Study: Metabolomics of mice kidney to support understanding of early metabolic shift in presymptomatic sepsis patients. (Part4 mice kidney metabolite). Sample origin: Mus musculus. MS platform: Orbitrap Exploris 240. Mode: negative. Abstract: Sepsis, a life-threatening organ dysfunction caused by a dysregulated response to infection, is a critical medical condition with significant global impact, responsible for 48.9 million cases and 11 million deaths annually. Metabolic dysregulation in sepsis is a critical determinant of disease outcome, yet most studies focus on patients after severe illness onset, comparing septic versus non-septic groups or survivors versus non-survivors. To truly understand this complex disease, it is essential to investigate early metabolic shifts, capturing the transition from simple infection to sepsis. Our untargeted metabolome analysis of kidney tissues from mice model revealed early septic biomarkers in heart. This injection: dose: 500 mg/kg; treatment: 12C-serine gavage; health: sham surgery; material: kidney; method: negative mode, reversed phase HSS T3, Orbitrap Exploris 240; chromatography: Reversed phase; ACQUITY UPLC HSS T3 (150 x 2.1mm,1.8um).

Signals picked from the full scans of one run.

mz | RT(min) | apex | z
356.000 | 5.89 | 2.0e5 | -
345.128 | 5.89 | 1.5e5 | -
357.997 | 5.89 | 1.3e5 | 1
322.020 | 5.89 | 1.2e5 | -
500.284 | 5.89 | 1.2e5 | -
304.130 | 5.89 | 1.0e5 | -
331.060 | 5.89 | 8.3e4 | -
288.157 | 5.89 | 8.2e4 | -
299.123 | 5.89 | 7.9e4 | -
153.900 | 5.89 | 6.9e4 | -
321.031 | 5.89 | 6.3e4 | -
416.165 | 5.89 | 6.1e4 | -
210.884 | 5.89 | 5.0e4 | -
333.060 | 5.89 | 5.0e4 | -
338.149 | 5.89 | 4.9e4 | -
128.878 | 5.90 | 1.7e5 | -
520.289 | 5.90 | 1.4e5 | 1
185.845 | 5.90 | 1.3e5 | -
92.920 | 5.90 | 6.9e4 | -
243.890 | 5.90 | 6.5e4 | -
724.819 | 5.90 | 5.6e4 | 2
137.899 | 5.91 | 2.8e5 | -
677.332 | 5.91 | 1.2e5 | 2
279.084 | 5.91 | 9.3e4 | -
459.171 | 5.91 | 7.6e4 | -
381.154 | 5.91 | 5.8e4 | -
391.199 | 5.91 | 5.6e4 | -
163.929 | 5.91 | 5.3e4 | -
564.279 | 5.91 | 4.7e4 | -
216.981 | 5.91 | 4.6e4 | -
127.870 | 5.92 | 3.4e5 | -
219.845 | 5.92 | 1.9e5 | -
205.840 | 5.92 | 1.6e5 | -
221.842 | 5.92 | 1.3e5 | -
149.887 | 5.92 | 8.0e4 | -
197.890 | 5.92 | 7.4e4 | -
240.855 | 5.92 | 6.8e4 | -
148.879 | 5.92 | 6.3e4 | -
209.834 | 5.92 | 6.1e4 | -
201.889 | 5.92 | 5.9e4 | -
